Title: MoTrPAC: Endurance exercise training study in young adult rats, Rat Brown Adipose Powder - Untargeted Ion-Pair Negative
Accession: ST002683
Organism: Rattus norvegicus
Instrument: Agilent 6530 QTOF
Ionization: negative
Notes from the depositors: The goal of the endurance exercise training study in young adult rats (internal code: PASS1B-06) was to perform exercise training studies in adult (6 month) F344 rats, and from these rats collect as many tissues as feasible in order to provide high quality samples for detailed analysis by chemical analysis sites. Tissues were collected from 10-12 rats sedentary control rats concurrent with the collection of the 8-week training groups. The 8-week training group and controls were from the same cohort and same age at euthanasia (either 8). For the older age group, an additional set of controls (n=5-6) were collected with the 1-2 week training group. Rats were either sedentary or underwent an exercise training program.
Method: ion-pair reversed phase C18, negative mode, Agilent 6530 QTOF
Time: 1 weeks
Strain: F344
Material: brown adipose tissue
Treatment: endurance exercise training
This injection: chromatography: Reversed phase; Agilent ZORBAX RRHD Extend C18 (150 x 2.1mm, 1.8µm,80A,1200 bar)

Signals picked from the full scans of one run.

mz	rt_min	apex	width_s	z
381.010	2.03	1.9e4	21	-
374.993	2.03	1.1e4	21	-
463.013	2.05	1.3e4	19	-
135.032	2.08	1.1e4	13	-
556.971	2.08	1.1e4	18	-
474.968	2.08	1.0e4	22	-
180.067	2.20	2.5e4	9	1
283.164	2.21	1.3e4	8	1
333.143	2.21	1.3e4	7	1
151.026	2.28	4.1e4	14	1
452.083	2.31	1.1e4	25	1
370.080	2.35	1.4e4	24	1
212.091	2.36	1.7e4	11	-
130.944	2.36	1.7e4	18	-
117.929	2.36	1.4e4	16	-
243.062	2.38	7.0e4	13	-
289.184	2.38	2.4e4	7	-
365.169	2.38	2.0e4	9	1
441.153	2.38	1.5e4	10	1
447.172	2.38	1.3e4	10	-
512.227	2.38	1.2e4	8	1
442.262	2.38	1.2e4	7	1
136.108	2.38	1.1e4	7	-
374.157	2.40	5.3e4	8	1
283.164	2.40	4.2e4	7	1
130.088	2.40	3.2e4	8	1
436.243	2.40	2.4e4	7	1
359.150	2.40	2.0e4	8	1
288.076	2.40	1.9e4	22	1
430.224	2.40	1.8e4	7	1
518.246	2.40	1.5e4	8	1
589.319	2.40	1.3e4	6	1
380.177	2.40	1.3e4	8	-
116.929	2.41	1.1e5	16	-
396.139	2.41	1.3e4	11	1
359.003	2.48	1.2e4	15	1
381.009	2.58	1.3e4	18	-
299.006	2.60	1.3e4	21	1
217.003	2.61	3.0e4	19	1
216.854	3.19	1.2e4	99	-
980.017	3.28	2.3e5	4	1
1037.931	3.28	8.2e4	4	1
1051.946	3.28	1.6e4	4	-
267.074	3.63	2.3e4	8	1
245.971	3.73	1.5e4	8	1
331.046	3.74	1.5e4	8	1
183.971	3.74	1.1e4	6	1
315.081	3.76	3.0e4	9	1
146.046	3.79	3.7e4	11	1
116.929	3.84	3.3e4	11	-
267.074	3.86	2.0e4	7	1
217.003	4.21	1.8e4	27	-
158.939	4.24	1.4e4	27	-
167.021	4.39	2.1e4	8	1
183.016	4.41	1.3e4	8	1
217.003	4.53	1.8e4	72	1
234.976	4.53	1.3e4	78	-
164.072	4.69	1.3e4	7	1
547.122	4.96	4.3e4	11	1
487.100	4.96	3.6e4	11	1
605.036	4.96	1.4e4	11	1
428.027	4.96	1.2e4	10	-
980.018	5.09	4.1e5	4	1
1037.931	5.09	8.0e4	4	1
1051.947	5.09	3.2e4	4	-
1079.941	5.09	2.4e4	4	1
955.971	5.09	1.2e4	4	-
966.000	5.09	1.0e4	3	-
425.081	5.19	2.5e4	7	1
445.053	5.31	6.2e4	8	1
333.059	5.39	2.9e4	5	1
372.964	5.56	2.5e4	5	1
569.065	5.56	1.5e4	5	-
355.041	5.56	1.2e4	6	1
273.038	5.57	1.1e5	5	1
547.084	5.57	4.6e4	5	1
291.989	5.61	1.4e4	94	-
158.939	5.62	2.0e4	76	-
142.999	5.69	2.1e4	7	-
435.960	5.69	1.9e4	6	1
347.026	5.69	1.2e4	6	1
440.106	5.71	8.5e4	5	1
173.010	5.71	5.2e4	6	1
511.028	5.71	2.9e4	5	1
493.018	5.71	1.4e4	5	1
129.020	5.71	1.4e4	6	-
496.026	5.71	1.2e4	7	1
134.048	5.72	1.2e5	6	1
326.111	5.72	7.4e4	6	1
266.090	5.72	4.2e4	6	1
439.044	5.72	2.9e4	6	1
116.929	5.72	2.9e4	14	-
586.098	5.72	2.5e4	5	1
533.186	5.72	2.0e4	5	1
130.945	5.72	1.1e4	21	-
382.031	5.74	1.6e4	7	-
310.204	5.89	2.3e4	5	1
59.016	5.89	2.2e4	5	-
245.044	5.92	3.9e4	6	1
639.766	5.96	3.3e4	3	-
298.024	5.96	2.7e4	5	1
541.789	5.96	2.3e4	4	-
191.020	5.96	2.1e4	6	1
443.813	5.96	1.4e4	4	1
582.068	5.96	1.3e4	4	-
194.947	5.97	9.6e4	6	-
96.970	5.97	7.9e4	6	-
78.960	5.97	2.6e4	6	-
624.802	5.97	1.5e4	6	-
176.937	5.99	3.5e4	6	-
412.883	5.99	1.8e4	7	-
526.825	5.99	1.6e4	7	-
292.924	6.01	4.1e4	6	-
314.906	6.01	2.5e4	7	-
390.901	6.01	2.3e4	6	-
216.929	6.01	1.3e4	8	-
630.818	6.01	1.3e4	6	-
532.842	6.02	1.4e4	7	-
744.760	6.02	1.1e4	8	-
134.895	6.06	1.6e5	14	-
136.892	6.06	6.0e4	14	-
135.895	6.06	1.9e4	14	-
70.947	6.21	1.0e4	15	-
779.082	6.27	6.1e4	5	1
1061.093	6.27	5.4e4	5	1
519.053	6.29	6.0e5	5	1
259.023	6.29	1.9e5	6	1
801.064	6.29	8.2e4	6	1
541.034	6.29	4.5e4	6	1
356.999	6.29	2.4e4	6	1
96.970	6.29	2.3e4	6	-
639.011	6.29	1.7e4	7	1
1083.076	6.29	1.7e4	6	1
358.948	6.29	1.5e4	8	-
823.046	6.29	1.3e4	6	1
817.031	6.29	1.2e4	6	1
921.023	6.30	1.3e4	7	1
89.025	6.44	2.2e4	14	-
307.035	6.44	1.8e4	10	-
371.037	6.45	2.4e4	7	1
201.038	6.45	1.8e4	11	1
234.976	6.45	1.3e4	19	1
419.049	6.45	1.1e4	7	1
289.033	6.57	1.5e4	8	-
549.063	6.59	1.6e4	6	1
259.023	6.60	1.2e5	11	1
519.052	6.60	1.0e5	6	1
541.034	6.60	3.8e4	6	1
525.072	6.60	3.8e4	6	1
96.970	6.60	3.0e4	9	-
358.948	6.60	2.4e4	8	1
265.043	6.60	2.0e4	7	-
356.998	6.60	1.3e4	10	1
547.054	6.60	1.3e4	6	-
341.025	6.60	1.3e4	15	-
281.004	6.60	1.2e4	9	-
801.063	6.60	1.1e4	6	1
378.980	6.62	1.4e4	10	-
203.082	6.64	3.8e4	6	1
485.093	6.64	1.7e4	6	1
285.085	6.64	1.1e4	7	-
361.071	6.64	1.1e4	7	1
116.929	6.65	2.4e4	15	-
217.003	6.65	2.0e4	15	1
299.006	6.67	1.1e4	15	-
141.017	6.69	1.2e4	14	-
453.019	6.72	2.3e4	7	-
350.978	6.72	1.7e4	10	-
431.037	6.74	8.9e4	6	1
625.032	6.74	2.6e4	6	1
253.010	6.74	1.7e4	10	-
268.977	6.74	1.2e4	9	-
343.021	6.75	6.9e5	5	1
171.007	6.75	3.8e5	6	1
537.016	6.75	1.2e5	5	1
709.030	6.75	4.4e4	5	1
472.063	6.75	2.3e4	5	1
270.932	6.75	2.3e4	10	1
515.034	6.75	2.0e4	5	-
440.989	6.75	1.7e4	7	1
797.046	6.75	1.4e4	4	1
398.941	6.75	1.4e4	7	-
286.948	6.75	1.4e4	8	-
1091.004	6.75	1.3e4	5	1
897.008	6.75	1.1e4	5	-
570.954	6.75	1.1e4	6	-
365.003	6.77	1.1e5	8	1
78.960	6.77	5.1e4	7	-
903.025	6.77	2.4e4	5	1
558.999	6.77	2.4e4	8	1
731.012	6.77	2.0e4	6	1
462.977	6.77	2.0e4	7	1
386.985	6.77	1.7e4	8	-
300.048	6.77	1.7e4	8	-
552.983	6.77	1.6e4	7	1
1097.020	6.77	1.2e4	5	1
724.996	6.77	1.2e4	5	1
297.036	6.82	4.7e4	4	1
491.031	6.82	1.4e4	4	1
485.015	6.82	1.4e4	5	-
330.974	6.82	1.3e4	5	-
103.040	6.84	1.8e4	4	-
229.069	6.84	1.7e4	3	-
423.064	6.84	1.6e4	4	-
417.048	6.84	1.5e4	4	-
478.014	6.89	1.4e5	5	-
454.015	6.89	1.1e4	5	-
964.054	6.90	3.0e4	3	1
300.001	6.90	2.1e4	6	-
425.966	6.90	2.1e4	4	1
958.036	6.90	1.9e4	5	-
672.982	6.90	1.7e4	5	-
485.970	6.90	1.2e4	7	-
171.007	6.95	1.1e4	8	-
980.017	6.97	4.5e5	4	1
982.991	6.97	1.8e5	4	1
1051.945	6.97	5.2e4	3	1
1037.931	6.97	4.1e4	6	1
955.972	6.97	4.0e4	3	1
116.929	7.07	1.9e4	15	1
146.966	7.09	2.1e4	12	-
141.017	7.10	1.8e4	13	-
381.009	7.10	1.4e4	13	1
130.944	7.12	1.6e4	15	-
423.000	7.12	1.4e4	12	-
61.989	7.12	1.3e4	15	-
299.006	7.14	1.7e4	14	-
760.077	7.19	7.0e4	10	1
834.115	7.19	1.7e4	8	1
1005.650	7.19	1.3e4	8	1
662.103	7.20	1.2e6	8	1
540.055	7.20	6.9e5	8	1
993.657	7.20	2.1e5	7	2
662.604	7.20	6.1e4	7	-
601.078	7.20	1.9e4	7	2
932.633	7.20	1.8e4	6	2
612.070	7.20	1.6e4	9	1
1004.648	7.24	3.1e4	8	2
725.098	7.24	2.9e4	9	1
762.029	7.24	2.4e4	8	1
744.105	7.25	5.4e4	10	1
684.084	7.25	4.4e4	10	1
562.036	7.25	2.3e4	10	1
644.039	7.27	1.7e4	11	-
747.080	7.27	1.6e4	11	1
720.052	7.27	1.1e4	10	1
985.153	7.32	1.1e4	6	1
322.045	7.35	3.8e4	8	1
146.967	7.35	3.7e4	15	-
505.001	7.40	1.1e4	13	-
422.999	7.42	1.9e4	14	1
234.977	7.44	1.6e4	37	-
116.929	7.47	2.0e4	33	-
229.013	7.54	2.6e4	7	1
355.006	7.54	1.3e4	4	-
350.110	7.55	1.4e4	6	1
311.015	7.55	1.1e4	10	1
214.182	7.64	1.7e4	22	-
340.997	7.65	1.2e4	15	-
141.018	7.69	2.3e4	32	-
505.001	7.69	1.2e4	14	1
59.015	7.70	1.2e4	39	-
217.004	7.72	3.8e4	36	-
130.945	7.72	2.5e4	31	1
299.007	7.72	2.2e4	34	-
423.000	7.72	1.9e4	15	1
381.010	7.74	2.0e4	16	-
303.034	7.74	1.2e4	6	-
325.016	7.74	1.2e4	6	-
463.013	7.74	1.1e4	16	1
61.990	7.79	2.0e4	44	-
259.023	7.79	1.1e4	8	-
493.027	7.88	2.5e4	5	1
323.029	7.90	4.0e5	7	1
647.066	7.90	2.0e5	5	1
408.007	7.90	6.3e4	7	1
345.011	7.90	3.7e4	7	1
669.047	7.90	3.5e4	5	1
971.101	7.90	2.5e4	5	1
993.083	7.90	2.1e4	5	1
422.955	7.90	1.5e4	7	-
420.999	7.90	1.4e4	7	1
405.032	7.90	1.3e4	7	1
61.989	8.37	2.8e4	49	-
217.003	8.38	1.1e4	27	-
428.059	8.52	6.1e4	9	1
346.056	8.53	1.5e6	7	1
693.120	8.53	1.4e6	6	1
1040.183	8.53	4.9e5	6	1
1062.163	8.53	1.1e5	7	1
715.101	8.53	1.0e5	9	1
431.034	8.53	9.0e4	10	1
409.051	8.53	5.1e4	8	1
1084.145	8.53	2.8e4	8	1
708.137	8.53	2.1e4	6	-
1078.134	8.53	1.4e4	8	1
361.075	8.53	1.3e4	8	-
1055.200	8.53	1.3e4	5	-
444.029	8.53	1.3e4	9	1
565.166	8.55	1.0e5	5	1
445.981	8.55	8.5e4	7	-
218.104	8.55	4.8e4	6	1
281.099	8.55	3.0e4	7	1
437.214	8.55	2.0e4	5	1
587.148	8.55	1.3e4	5	1
318.029	8.57	2.5e4	6	1
303.081	8.57	1.6e4	7	1
800.078	8.57	1.4e4	11	1
309.113	8.65	4.3e4	6	1
146.966	8.67	1.8e4	27	-
982.991	8.90	4.5e5	3	1
980.016	8.90	2.2e5	3	1
655.109	9.05	1.9e4	10	-
958.207	9.05	1.3e4	9	1
611.146	9.07	1.7e6	7	1
633.127	9.07	1.3e5	8	1
649.095	9.07	1.6e4	9	-
395.088	9.12	1.3e4	6	1
661.127	9.12	1.1e4	6	1
554.124	9.13	4.4e4	6	1
822.181	9.18	1.9e4	3	1
632.101	9.23	5.1e5	6	1
421.065	9.23	3.9e5	7	1
843.137	9.23	3.9e5	7	1
1054.172	9.23	2.5e5	7	1
501.031	9.23	9.5e4	7	1
289.995	9.23	8.2e4	6	1
1159.690	9.23	4.7e4	5	1
948.654	9.23	4.5e4	5	1
1160.191	9.23	3.0e4	5	1
614.090	9.23	3.0e4	7	1
1054.673	9.23	2.9e4	5	1
96.970	9.23	2.8e4	7	-
712.067	9.23	2.6e4	6	1
949.156	9.23	2.3e4	5	1
1065.163	9.23	2.0e4	7	1
176.936	9.23	1.8e4	6	-
210.029	9.25	1.1e5	7	1
78.960	9.25	8.9e4	8	-
825.125	9.25	2.6e4	7	1
1170.682	9.25	2.1e4	6	1
959.645	9.25	2.0e4	7	1
192.018	9.25	1.8e4	8	-
1171.183	9.25	1.3e4	7	1
1036.162	9.25	1.3e4	7	1
1065.664	9.25	1.2e4	7	1
1076.154	9.27	7.3e4	8	1
865.118	9.27	7.2e4	8	1
654.082	9.28	4.5e4	9	1
443.047	9.28	2.3e4	10	1
1098.136	9.28	1.8e4	9	1
887.100	9.30	1.4e4	7	1
613.140	9.33	1.2e5	6	1
604.070	9.35	4.5e4	5	1
798.064	9.37	1.6e4	5	1
565.048	9.38	3.5e5	7	1
587.030	9.38	2.6e4	7	1
1131.102	9.38	1.1e4	5	1
1172.128	9.40	4.9e4	5	1
1194.110	9.40	2.2e4	6	1
839.092	9.40	2.1e4	8	1
606.075	9.41	1.3e6	6	1
628.056	9.43	9.8e4	7	1
713.034	9.43	1.9e4	7	1
535.037	9.46	1.7e4	6	1
588.075	9.55	2.9e4	6	1
146.966	9.56	2.0e4	22	-
618.086	9.60	2.6e4	6	1
558.065	9.66	6.0e5	6	1
1117.136	9.66	5.6e4	5	1
643.042	9.66	5.2e4	7	1
1139.118	9.66	4.4e4	5	1
580.047	9.66	3.4e4	6	1
1161.100	9.66	1.9e4	5	1
665.025	9.66	1.9e4	8	1
665.065	9.68	1.7e4	8	1
590.091	9.70	1.4e4	8	1
742.069	9.80	1.2e5	5	1
357.090	9.80	3.7e4	5	1
620.021	9.80	1.1e4	5	1
840.036	9.81	4.0e4	5	1
882.035	9.85	1.3e4	4	1
762.086	9.86	4.3e4	4	1
784.068	9.86	3.7e4	4	1
664.120	9.88	8.9e5	6	1
686.100	9.88	7.1e4	6	1
771.078	9.90	1.1e4	6	1
1091.147	9.91	3.9e4	5	1
1113.129	9.91	1.9e4	5	1
572.080	9.93	1.3e5	5	1
542.070	9.93	1.8e4	6	1
448.004	9.93	1.2e4	6	1
426.023	9.95	1.9e5	6	1
853.052	9.95	2.9e4	6	1
511.000	9.95	2.8e4	7	1
875.034	9.95	1.6e4	5	1
662.158	10.08	6.1e4	6	1
684.139	10.08	1.2e4	6	1
916.213	10.11	2.0e4	6	1
146.966	10.53	2.2e4	39	-
